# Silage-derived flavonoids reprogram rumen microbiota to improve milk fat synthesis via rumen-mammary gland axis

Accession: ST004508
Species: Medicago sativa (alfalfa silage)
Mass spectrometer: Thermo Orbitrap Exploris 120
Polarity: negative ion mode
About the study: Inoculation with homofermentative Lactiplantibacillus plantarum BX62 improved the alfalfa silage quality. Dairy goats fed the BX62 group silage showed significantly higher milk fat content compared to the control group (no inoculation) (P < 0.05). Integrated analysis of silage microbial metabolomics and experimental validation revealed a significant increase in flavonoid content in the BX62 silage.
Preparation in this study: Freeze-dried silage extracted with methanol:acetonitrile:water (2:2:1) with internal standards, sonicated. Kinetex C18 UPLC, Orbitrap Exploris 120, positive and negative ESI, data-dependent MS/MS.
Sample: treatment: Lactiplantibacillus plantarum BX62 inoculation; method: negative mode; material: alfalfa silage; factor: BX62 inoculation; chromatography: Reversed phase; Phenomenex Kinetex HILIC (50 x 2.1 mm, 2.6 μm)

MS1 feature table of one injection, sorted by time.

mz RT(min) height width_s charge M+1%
399.131 3.24 3.3e6 4 - -
299.149 3.24 2.8e6 7 - -
597.196 3.24 2.5e6 4 1 41
648.154 3.24 2.5e6 3 - -
273.076 3.24 2.0e6 3 - -
330.154 3.24 2.0e6 3 - -
77.039 3.24 1.9e6 3 - -
621.053 3.24 1.7e6 3 1 39
885.169 3.24 1.6e6 5 2 97
769.159 3.24 1.6e6 5 1 41
346.168 3.24 1.6e6 5 - -
409.235 3.24 1.6e6 4 - -
265.071 3.24 1.4e6 3 - -
407.090 3.24 1.2e6 2 - -
302.159 3.24 1.2e6 3 - -
736.179 3.24 1.2e6 3 1 57
315.107 3.24 1.1e6 2 - -
1043.264 3.24 9.9e5 2 - -
809.299 3.25 8.2e6 5 1 49
371.112 3.25 7.9e6 4 1 20
384.075 3.25 4.1e6 5 2 47
167.034 3.25 3.6e6 3 - -
431.170 3.25 2.8e6 3 1 29
489.138 3.25 2.5e6 4 - -
639.161 3.25 1.1e6 8 - -
323.573 3.25 1.0e6 3 - -
264.123 3.25 9.9e5 2 - -
314.159 3.25 9.9e5 2 - -
705.252 3.25 9.5e5 3 - -
317.029 3.25 2.5e6 5 - -
265.143 3.25 1.4e6 7 - -
445.076 3.25 1.2e6 3 - -
211.024 3.26 5.2e6 3 - -
494.607 3.26 3.4e6 6 - -
812.160 3.26 2.1e6 4 2 98
157.086 3.26 1.7e6 5 - -
782.156 3.26 1.1e6 3 - -
347.087 3.26 9.6e5 3 - -
449.165 3.27 7.0e6 3 1 20
517.227 3.27 6.2e6 3 1 32
391.083 3.27 6.0e6 4 2 51
581.201 3.27 4.9e6 3 1 32
257.138 3.27 4.0e6 5 - -
357.133 3.27 3.8e6 3 - -
263.128 3.27 3.7e6 3 - -
317.159 3.27 3.5e6 5 - -
151.039 3.27 2.5e6 3 - -
235.060 3.27 2.5e6 3 - -
215.128 3.27 2.1e6 6 - -
489.101 3.27 1.6e6 3 - -
414.211 3.27 1.5e6 3 - -
380.191 3.27 1.4e6 9 - -
209.117 3.27 1.4e6 4 - -
527.102 3.27 1.1e6 4 - -
309.100 3.27 1.0e6 4 - -
873.350 3.27 9.7e5 3 - -
306.620 3.27 7.6e6 3 2 38
308.149 3.27 6.1e6 3 1 17
289.034 3.27 4.1e6 3 1 18
801.221 3.27 2.7e6 3 1 49
151.003 3.27 2.5e6 3 - -
561.160 3.27 2.4e6 4 - -
721.326 3.27 2.3e6 3 2 61
783.176 3.27 2.1e6 4 1 40
169.013 3.27 1.3e6 3 - -
307.154 3.27 1.3e6 3 - -
640.301 3.27 1.1e6 4 2 87
337.107 3.27 1.1e6 2 - -
315.013 3.27 1.0e6 6 - -
203.128 3.27 9.7e5 4 - -
265.099 3.27 9.4e5 2 - -
494.105 3.28 7.1e6 6 1 12
403.150 3.28 4.4e6 2 1 18
430.170 3.28 2.7e6 3 - -
875.366 3.28 2.2e6 6 1 47
345.060 3.28 1.7e6 4 - -
670.311 3.28 1.6e6 4 2 69
797.656 3.28 1.5e6 4 - -
367.174 3.28 1.3e6 3 - -
359.169 3.28 1.3e6 7 - -
171.102 3.29 8.0e6 3 1 10
534.247 3.29 2.4e6 3 - -
549.123 3.29 1.7e6 3 - -
213.112 3.29 1.7e6 3 - -
650.226 3.29 1.3e6 3 1 54
446.195 3.29 1.1e6 3 - -
463.181 3.29 1.1e6 3 - -
495.702 3.29 2.2e6 3 2 61
390.158 3.29 1.9e6 4 - -
303.216 3.29 1.4e6 5 - -
181.050 3.29 1.2e6 3 - -
200.128 3.29 1.2e6 5 - -
237.076 3.29 1.2e6 5 - -
445.149 3.29 1.2e6 3 - -
327.122 3.29 1.1e6 2 - -
313.070 3.30 6.5e6 3 1 21
661.249 3.30 5.8e6 5 1 42
607.164 3.30 4.6e6 3 1 33
278.138 3.30 3.4e6 3 - -
338.196 3.30 2.5e6 3 - -
348.202 3.30 2.3e6 3 - -
472.588 3.30 2.1e6 7 - -
247.154 3.30 2.1e6 3 - -
267.136 3.30 2.0e6 3 - -
593.113 3.30 1.2e6 3 - -
267.159 3.30 6.4e6 3 1 16
125.097 3.30 3.4e6 3 - -
550.251 3.30 1.9e6 3 2 64
647.159 3.30 1.3e6 3 - -
546.247 3.30 1.1e6 3 - -
689.278 3.30 9.9e5 1 - -
361.139 3.30 9.5e5 2 - -
943.175 3.31 6.2e6 5 1 48
399.092 3.31 3.1e6 3 1 25
486.227 3.31 2.6e6 4 2 62
494.694 3.31 1.3e6 3 - -
354.192 3.31 1.3e6 2 - -
138.019 3.31 1.1e6 3 - -
990.396 3.32 5.9e6 3 1 49
255.113 3.32 4.6e6 3 - -
491.175 3.32 3.6e6 3 1 23
183.102 3.32 3.1e6 7 - -
662.313 3.32 2.7e6 4 2 65
250.107 3.32 2.5e6 3 - -
268.058 3.32 2.4e6 3 2 42
357.190 3.32 2.2e6 29 - -
403.160 3.32 1.9e6 4 - -
959.207 3.32 1.8e6 5 1 53
299.019 3.32 1.6e6 3 - -
597.783 3.32 1.6e6 7 - -
346.074 3.32 1.5e6 2 - -
179.071 3.32 1.2e6 4 - -
297.112 3.32 1.2e6 3 - -
141.016 3.32 1.1e6 29 - -
265.106 3.32 1.1e6 3 - -
587.341 3.32 1.1e6 3 - -
632.304 3.32 1.1e6 2 - -
333.107 3.32 9.6e5 3 - -
444.113 3.32 9.6e5 4 - -
588.306 3.32 7.4e6 3 1 30
433.185 3.32 3.9e6 3 1 29
367.102 3.32 2.9e6 4 - -
635.196 3.32 1.8e6 3 - -
251.091 3.32 1.6e6 4 - -
343.046 3.32 1.5e6 5 - -
269.139 3.32 1.4e6 5 - -
420.168 3.32 1.4e6 7 - -
524.253 3.32 1.1e6 4 - -
85.691 3.32 1.1e6 3 - -
397.113 3.32 1.1e6 3 - -
655.305 3.33 7.1e6 4 2 73
625.295 3.33 5.9e6 3 2 61
229.107 3.33 4.8e6 4 1 15
574.259 3.33 2.0e6 3 2 45
376.078 3.33 1.8e6 3 2 36
624.282 3.33 1.4e6 3 - -
324.144 3.33 1.2e6 6 - -
573.272 3.33 1.1e6 4 2 71
225.043 3.34 4.1e6 10 - -
287.185 3.34 3.7e6 7 1 19
113.060 3.34 2.2e6 4 - -
501.231 3.34 2.1e6 2 - -
225.149 3.34 1.8e6 3 - -
645.254 3.34 1.8e6 3 1 46
628.263 3.34 1.7e6 3 1 50
567.271 3.34 7.6e6 3 2 51
465.196 3.34 3.3e6 3 1 19
283.117 3.34 2.8e6 4 - -
577.154 3.34 2.4e6 3 - -
507.128 3.34 2.1e6 2 - -
535.180 3.34 1.8e6 2 - -
421.076 3.34 1.8e6 5 2 45
687.430 3.34 1.6e6 5 1 43
207.065 3.34 1.3e6 3 - -
179.107 3.34 1.1e6 2 - -
387.143 3.34 1.1e6 2 - -
147.044 3.34 9.5e5 2 - -
566.264 3.35 7.7e6 3 2 55
379.187 3.35 4.9e6 8 - -
338.071 3.35 3.0e6 3 2 49
677.149 3.35 3.0e6 3 1 41
448.211 3.35 2.9e6 3 - -
687.247 3.35 2.6e6 4 1 34
377.086 3.35 2.1e6 3 - -
407.209 3.35 1.2e6 6 - -
220.097 3.35 1.0e6 2 - -
383.124 3.35 9.6e5 3 - -
639.327 3.35 1.6e6 2 - -
779.333 3.35 9.5e5 2 - -
493.235 3.36 3.5e6 3 2 57
320.099 3.36 3.3e6 4 2 29
638.321 3.36 1.8e6 2 - -
309.133 3.36 1.7e6 3 - -
381.185 3.36 1.6e6 8 - -
443.136 3.36 1.4e6 11 - -
181.013 3.36 1.3e6 4 - -
333.191 3.36 1.3e6 4 - -
728.332 3.36 1.3e6 2 - -
637.175 3.36 1.3e6 3 - -
575.265 3.36 1.2e6 2 - -
